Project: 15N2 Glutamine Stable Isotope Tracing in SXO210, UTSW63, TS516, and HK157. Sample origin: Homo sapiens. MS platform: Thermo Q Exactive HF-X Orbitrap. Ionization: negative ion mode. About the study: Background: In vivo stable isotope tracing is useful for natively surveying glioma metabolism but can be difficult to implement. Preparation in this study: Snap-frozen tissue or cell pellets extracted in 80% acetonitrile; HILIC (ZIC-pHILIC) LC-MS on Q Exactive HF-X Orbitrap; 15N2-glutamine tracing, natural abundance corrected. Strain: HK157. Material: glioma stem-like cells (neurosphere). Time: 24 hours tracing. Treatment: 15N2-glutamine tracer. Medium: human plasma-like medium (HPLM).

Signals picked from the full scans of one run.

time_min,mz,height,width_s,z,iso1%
1.62,136.999,1.1e6,17,-,-
1.64,98.949,4.6e6,3,-,-
1.64,333.092,2.7e6,9,1,16
1.64,100.946,1.4e6,5,-,-
1.66,163.077,3.2e6,6,1,9
1.68,100.946,1.6e7,3,-,-
1.68,94.981,1.0e7,7,-,-
1.68,129.092,5.2e6,6,1,6
1.70,98.949,1.4e8,5,-,-
1.70,73.029,2.9e6,10,-,-
1.74,98.949,5.9e8,3,1,0
1.76,100.965,5.3e6,8,-,-
1.76,222.884,2.4e6,10,-,-
1.76,208.027,1.7e6,81,1,11
1.76,236.861,1.5e6,10,-,-
1.76,224.849,1.1e6,9,-,-
1.76,285.126,1.0e6,14,-,-
1.76,217.929,8.4e5,8,-,-
1.77,98.949,1.1e9,7,1,0
1.77,94.981,8.9e6,17,-,-
1.77,100.927,7.1e6,8,-,-
1.77,102.950,2.1e6,8,-,-
1.77,82.954,2.1e6,8,-,-
1.77,260.033,1.5e6,186,1,16
1.77,215.932,1.5e6,6,-,-
1.77,100.940,1.3e6,6,-,-
1.77,198.905,1.3e6,6,-,-
1.79,100.965,5.9e6,6,-,-
1.79,100.928,3.6e6,5,-,-
1.81,98.949,8.0e8,6,1,0
1.81,124.999,2.7e7,3,1,6
1.81,220.887,4.8e6,8,-,-
1.81,248.080,3.7e6,18,2,31
1.81,242.176,2.7e6,9,1,17
1.81,129.056,1.7e6,6,-,-
1.81,238.859,9.9e5,10,-,-
1.83,115.076,2.3e7,3,1,12
1.83,212.022,4.3e6,28,1,11
1.83,185.995,3.8e6,15,-,-
1.83,194.011,1.3e6,175,-,-
1.85,124.999,4.5e7,5,1,4
1.85,94.981,9.8e6,5,-,-
1.85,98.967,5.2e6,7,-,-
1.87,115.076,4.8e7,5,1,6
1.87,100.946,4.7e7,5,-,-
1.87,192.083,1.1e6,7,-,-
1.89,168.989,2.0e7,9,-,-
1.89,171.012,4.6e6,5,1,6
1.89,185.075,1.5e6,5,-,-
1.95,73.030,3.3e6,10,-,-
2.00,94.981,5.5e6,6,1,1
2.00,229.048,5.3e6,14,-,-
2.00,87.045,1.1e6,17,-,-
2.04,185.995,2.6e6,8,-,-
2.12,124.999,3.4e6,5,-,-
2.12,223.038,2.9e6,13,-,-
2.12,185.995,2.7e6,5,-,-
2.12,141.017,2.3e6,10,-,-
2.14,73.030,3.0e6,12,-,-
2.18,156.991,8.5e5,29,-,-
2.20,98.949,2.8e6,7,-,-
2.20,87.045,1.0e6,14,-,-
2.22,136.015,4.6e6,6,-,-
2.26,119.035,1.4e6,61,-,-
2.28,73.030,2.8e6,4,-,-
2.30,94.981,7.7e6,20,1,1
2.31,168.989,2.0e7,16,-,-
2.31,124.999,9.6e6,11,-,-
2.31,229.048,5.1e6,19,-,-
2.31,223.038,3.5e6,19,-,-
2.31,135.945,1.3e6,14,-,-
2.31,181.016,1.1e6,18,1,7
2.33,73.030,2.9e6,9,-,-
2.37,124.999,1.1e7,9,-,-
2.39,185.011,3.5e6,31,-,-
2.39,98.949,2.1e6,8,-,-
2.45,114.936,8.9e5,5,-,-
2.47,136.999,8.9e5,11,-,-
2.49,124.999,1.2e7,20,-,-
2.51,94.981,8.4e6,11,-,-
2.51,223.037,3.5e6,5,-,-
2.53,73.030,3.0e6,14,-,-
2.55,168.989,2.0e7,27,-,-
2.55,229.048,5.9e6,7,-,-
2.55,212.022,3.8e6,29,-,-
2.55,185.995,3.5e6,23,-,-
2.55,135.945,1.8e6,14,-,-
2.55,208.027,1.5e6,104,-,-
2.57,114.936,4.1e6,14,-,-
2.57,116.934,1.7e6,11,1,2
2.65,94.981,9.2e6,9,-,-
2.72,101.061,3.7e6,6,-,-
2.72,73.030,2.9e6,9,-,-
2.74,229.048,6.1e6,14,-,-
2.74,164.010,2.0e6,39,-,-
2.76,212.022,4.1e6,11,-,-
2.76,101.061,3.6e6,5,-,-
2.76,73.030,2.5e6,6,-,-
2.78,185.995,3.4e6,11,-,-
2.78,353.049,9.1e5,56,1,23
2.80,141.017,2.5e6,15,-,-
2.84,94.981,9.4e6,6,1,0
2.84,135.945,2.1e6,20,1,4
2.86,229.048,5.8e6,6,-,-
2.86,101.061,4.0e6,9,-,-
2.86,109.004,2.1e6,20,-,-
2.86,172.958,2.0e6,33,-,-
2.90,166.054,8.3e5,118,-,-
2.92,124.999,1.4e7,7,-,-
2.92,94.981,9.6e6,11,-,-
2.92,136.015,6.0e6,20,-,-
2.92,212.022,4.1e6,13,-,-
2.92,185.011,4.0e6,29,-,-
2.92,223.038,4.0e6,29,-,-
2.92,185.995,3.6e6,13,-,-
2.92,164.010,2.0e6,68,-,-
2.92,76.970,1.5e6,47,-,-
2.92,136.999,1.0e6,22,-,-
2.96,124.999,1.3e7,11,-,-
2.96,73.030,2.7e6,6,-,-
3.00,124.999,1.4e7,7,-,-
3.00,101.061,3.4e6,34,-,-
3.00,73.030,2.8e6,16,-,-
3.00,141.017,2.5e6,7,-,-
3.02,136.015,5.8e6,6,1,5
3.02,185.011,4.1e6,40,-,-
3.02,109.004,2.1e6,44,-,-
3.07,73.030,2.7e6,5,-,-
3.11,124.999,1.2e7,6,-,-
3.13,168.989,1.7e7,9,-,-
3.15,73.030,2.8e6,19,-,-
3.21,124.999,1.4e7,8,-,-
3.21,136.015,6.2e6,25,-,-
3.21,141.017,2.8e6,35,-,-
3.21,135.945,2.2e6,33,-,-
3.21,76.970,1.4e6,13,-,-
3.23,229.048,6.1e6,26,-,-
3.23,366.050,1.1e6,200,-,-
3.29,94.981,9.8e6,11,-,-
3.29,76.970,1.6e6,7,-,-
3.31,155.002,2.9e6,28,-,-
3.33,124.999,1.4e7,14,1,4
3.33,223.038,4.1e6,30,-,-
3.33,212.022,4.1e6,14,-,-
3.33,172.958,2.2e6,21,-,-
3.33,76.970,1.4e6,19,-,-
3.39,94.981,9.2e6,5,-,-
3.42,94.981,7.9e6,6,-,-
3.44,212.022,4.1e6,7,-,-
3.44,136.999,9.8e5,11,-,-
3.46,124.999,1.3e7,5,1,0
3.46,185.995,3.4e6,26,-,-
3.52,73.030,2.4e6,5,-,-
3.54,212.022,3.7e6,6,-,-
3.60,119.035,1.1e6,7,-,-
3.62,168.989,1.6e7,5,-,-
3.62,94.981,6.5e6,9,-,-
3.62,136.015,5.4e6,7,-,-
3.62,212.022,3.8e6,7,-,-
3.62,73.030,2.4e6,6,-,-
3.62,135.945,1.5e6,14,-,-
3.62,136.999,9.3e5,20,-,-
3.66,124.999,1.1e7,7,-,-
3.66,141.017,2.3e6,5,-,-
3.68,223.037,3.5e6,11,-,-
3.70,109.004,1.7e6,32,-,-
3.72,119.035,9.9e5,9,-,-
3.74,212.022,3.5e6,11,-,-
3.74,73.029,2.6e6,7,-,-
3.76,124.999,1.2e7,9,-,-
3.76,94.981,6.4e6,11,-,-
3.80,229.048,5.5e6,15,-,-
3.80,73.030,2.7e6,4,-,-
3.80,87.045,1.2e6,5,-,-
3.80,156.991,9.6e5,42,-,-
3.81,136.015,5.1e6,68,-,-
3.81,121.030,2.4e6,4,1,8
3.83,124.999,1.2e7,12,1,0
3.89,121.030,3.0e6,18,1,7
3.89,223.038,2.9e6,8,-,-
3.91,168.989,2.0e7,6,-,-
3.91,229.048,5.8e6,7,-,-
3.91,156.991,9.4e5,7,-,-
3.95,87.045,4.3e6,11,1,3
3.95,172.958,1.1e6,15,-,-
3.97,73.030,3.2e6,16,-,-
4.01,229.048,6.5e6,6,-,-
4.01,192.067,9.6e5,11,1,12
4.03,124.999,9.4e6,19,-,-
4.03,94.981,4.7e6,6,-,-
4.03,164.010,1.2e6,19,-,-
4.07,168.989,2.2e7,9,-,-
4.07,121.030,1.2e6,5,-,-
4.11,212.022,2.6e6,11,-,-
4.11,223.038,2.4e6,13,-,-
4.17,141.017,3.2e6,34,-,-
4.19,229.048,7.3e6,11,-,-
4.19,94.981,4.3e6,11,-,-
4.19,73.030,3.6e6,5,-,-
4.19,101.061,2.6e6,9,-,-
4.19,156.991,1.1e6,15,-,-
4.26,124.999,7.0e6,15,-,-
4.26,73.030,3.1e6,8,-,-
4.26,119.035,1.3e6,6,-,-
4.30,94.981,4.2e6,34,-,-
4.30,141.017,3.4e6,5,-,-
4.30,223.038,2.0e6,5,-,-
4.32,156.991,1.1e6,8,-,-
4.32,164.010,1.0e6,6,-,-
4.36,168.989,2.2e7,32,-,-
4.36,223.038,2.0e6,6,-,-
4.36,185.011,1.9e6,44,-,-
4.36,185.995,1.7e6,28,-,-
4.40,119.035,1.5e6,8,-,-
4.46,73.030,2.6e6,7,-,-
4.48,87.045,1.0e6,20,-,-
4.50,156.991,1.2e6,11,-,-
4.54,155.002,1.9e6,30,-,-
4.54,119.035,1.9e6,9,-,-
4.54,172.958,9.2e5,91,-,-
4.56,124.999,6.0e6,10,-,-
4.60,112.052,2.3e6,10,1,4
4.67,101.061,2.6e6,26,-,-
4.67,73.030,2.4e6,8,-,-
4.67,119.035,1.7e6,9,-,-
4.71,220.101,6.9e6,12,1,9
4.75,124.999,4.9e6,13,-,-
4.75,141.017,4.4e6,27,-,-
4.75,223.038,1.7e6,6,-,-
4.75,185.995,1.4e6,11,-,-
4.75,87.045,9.0e5,21,-,-
4.77,229.048,1.1e7,35,-,-
4.77,73.030,2.6e6,21,-,-
4.81,243.062,8.4e5,11,1,9
4.83,212.022,1.8e6,26,-,-
4.85,229.048,1.3e7,12,1,9
4.85,223.038,1.6e6,12,-,-
4.89,124.999,5.0e6,18,-,-
4.97,141.017,5.4e6,13,-,-
4.97,156.991,1.6e6,5,-,-
4.97,185.995,1.2e6,6,-,-
5.04,229.048,1.2e7,15,-,-
5.04,136.015,3.5e6,90,-,-
5.04,101.061,2.5e6,14,-,-
5.04,223.038,1.3e6,28,-,-
5.04,185.011,1.3e6,15,-,-
5.04,185.995,1.3e6,12,-,-
5.06,94.981,2.2e6,18,-,-
5.10,73.030,2.0e6,5,-,-
5.12,103.040,2.0e6,5,1,3
5.14,124.999,4.1e6,23,-,-
5.18,141.017,7.3e6,20,-,-
5.18,101.061,2.4e6,18,-,-
5.18,103.040,1.9e6,6,1,3
5.18,212.022,1.5e6,12,-,-
5.24,87.009,1.6e6,8,1,3
5.26,156.991,2.1e6,12,-,-
5.26,73.030,1.5e6,11,-,-
5.30,119.035,2.3e6,6,-,-
5.30,185.995,1.0e6,9,-,-
5.32,168.989,1.4e7,7,-,-
5.32,94.981,1.3e6,13,-,-
5.38,229.048,1.1e7,9,-,-
5.42,185.011,1.2e6,34,-,-
5.42,185.995,1.0e6,9,-,-
5.44,168.989,1.2e7,21,-,-
5.44,229.048,1.2e7,6,-,-
5.44,101.061,2.3e6,6,-,-
5.47,73.030,1.7e6,21,-,-
5.49,124.999,3.6e6,12,-,-
5.49,212.022,1.3e6,12,-,-
5.49,223.038,1.2e6,132,-,-
5.51,164.072,3.5e6,9,1,8
5.57,73.030,1.6e6,20,-,-
5.63,130.088,4.7e6,5,1,6
5.63,124.999,3.3e6,5,-,-
5.63,119.035,3.0e6,10,-,-
5.63,101.061,2.1e6,14,-,-
5.65,141.017,9.5e6,29,-,-
5.67,130.087,5.2e6,6,1,5
5.67,212.022,1.2e6,7,-,-
5.69,156.991,2.8e6,29,-,-
5.71,218.103,1.0e6,7,1,8
5.73,146.966,8.5e5,47,-,-
5.75,119.035,3.3e6,9,-,-
5.75,185.995,8.9e5,8,-,-
5.77,124.999,3.1e6,9,-,-
5.86,146.966,6.7e6,7,-,-
5.86,212.022,1.2e6,25,-,-
5.88,73.030,1.3e6,22,-,-
5.90,146.966,7.1e6,6,-,-
5.90,130.087,1.5e6,9,-,-
5.92,185.011,1.0e6,26,-,-
5.96,124.999,2.8e6,8,-,-
5.96,156.991,2.7e6,6,-,-
5.96,185.995,8.4e5,12,-,-
6.02,168.989,8.4e6,11,-,-
6.04,124.999,2.9e6,11,-,-
6.04,89.024,1.5e6,4,-,-
6.06,89.024,3.7e6,5,-,-
6.10,203.083,9.5e5,9,1,11
6.14,89.024,4.7e7,5,1,3
6.16,89.024,4.8e7,9,1,3
6.16,187.042,2.2e6,5,1,5
6.16,90.028,1.5e6,9,-,-
6.18,89.024,4.1e7,5,1,4
6.18,119.035,3.2e6,5,-,-
6.22,141.017,1.1e7,7,-,-
6.24,119.035,3.5e6,9,-,-
6.24,73.029,9.7e5,8,-,-
6.26,156.991,2.9e6,5,-,-
6.29,141.017,1.1e7,11,-,-
6.33,89.025,2.8e6,6,-,-
6.33,73.030,9.6e5,21,-,-
6.33,110.036,9.4e5,13,-,-
6.35,229.048,3.8e6,6,-,-
6.39,89.024,2.6e6,6,-,-
6.39,116.035,1.5e6,8,1,4
6.49,114.056,1.1e7,5,1,5
6.49,116.072,2.3e6,8,1,5
6.51,124.999,2.8e6,20,-,-
6.51,196.059,1.3e6,9,1,8
6.53,114.056,1.3e7,6,1,5
6.55,89.024,1.6e6,17,-,-
6.55,127.001,9.8e5,13,-,-
6.59,229.048,3.4e6,12,-,-
6.59,128.035,1.6e6,12,1,5
6.61,237.092,6.2e6,5,-,-
6.61,185.011,9.5e5,19,-,-
6.64,146.966,1.5e6,8,-,-
6.64,128.035,1.3e6,6,-,-
6.66,229.048,3.8e6,23,-,-
6.68,168.989,8.4e6,29,-,-
6.70,237.092,1.5e7,7,1,8
6.70,319.095,1.3e6,9,1,11
6.70,259.074,1.3e6,9,1,9
6.74,119.035,3.3e6,12,-,-
6.74,124.999,2.7e6,15,-,-
6.78,141.017,1.2e7,29,1,4
6.78,156.991,3.1e6,10,-,-
6.78,217.003,1.1e6,20,1,7
6.80,146.046,9.4e5,5,1,7
6.84,146.046,1.4e6,5,1,4
6.88,141.017,1.0e7,28,-,-
6.88,119.035,3.2e6,13,-,-
6.88,215.033,1.0e6,14,-,-
6.90,124.999,2.3e6,16,-,-
6.90,180.067,1.6e6,7,1,7
6.92,172.958,1.1e6,21,-,-
6.97,215.033,1.5e6,6,-,-
6.99,172.958,1.1e6,6,-,-
7.01,119.035,3.5e6,7,-,-
7.03,73.030,1.0e6,11,-,-
7.05,146.966,1.1e6,18,-,-
7.09,73.030,1.1e6,7,-,-
7.09,172.958,1.0e6,20,-,-
7.11,152.996,1.1e6,5,-,-
7.17,168.989,8.7e6,29,-,-
7.17,229.048,2.9e6,12,-,-
7.17,119.035,2.8e6,8,-,-
7.17,181.072,1.4e6,8,1,8
7.21,196.075,8.6e6,8,1,6
7.21,78.959,1.1e6,7,-,-
7.23,181.072,2.2e6,6,1,5
7.23,217.030,2.2e6,8,-,-
7.23,124.999,2.1e6,9,-,-
7.25,217.048,1.2e6,8,1,6
7.27,229.048,3.1e6,12,-,-
7.31,217.030,3.5e6,5,-,-
7.33,168.989,9.2e6,12,-,-
7.35,141.017,5.3e6,10,-,-
7.35,73.030,1.4e6,22,-,-
7.40,124.999,1.9e6,10,-,-
7.40,130.051,1.6e6,9,-,-
7.40,94.981,1.2e6,6,-,-
7.40,88.004,9.9e5,16,1,2
7.40,172.958,9.1e5,10,-,-
7.42,135.030,3.4e6,7,1,3
7.42,88.040,2.0e6,3,-,-
7.42,170.997,1.0e6,5,1,6
7.44,287.052,1.6e6,8,1,9
7.44,111.020,1.4e6,6,1,3
7.44,188.021,1.2e6,3,-,-
7.46,167.021,1.1e7,3,1,14
7.46,170.997,1.8e6,5,1,4
7.48,229.048,3.3e6,7,-,-
7.48,188.021,1.6e6,6,1,4
7.48,283.114,1.4e6,6,1,7
7.48,94.981,1.2e6,14,-,-
7.48,242.080,8.9e5,8,1,7
7.50,130.062,3.9e6,6,1,3
7.50,119.035,3.3e6,13,-,-
7.50,245.043,2.7e6,6,1,5
7.52,88.040,1.1e7,5,-,-
7.52,155.002,3.2e6,38,-,-
7.52,101.061,2.0e6,47,-,-
7.52,367.106,1.1e6,15,1,14
7.52,154.062,9.8e5,3,-,-
7.54,335.050,5.0e6,7,1,12
7.56,88.040,1.4e7,5,1,3
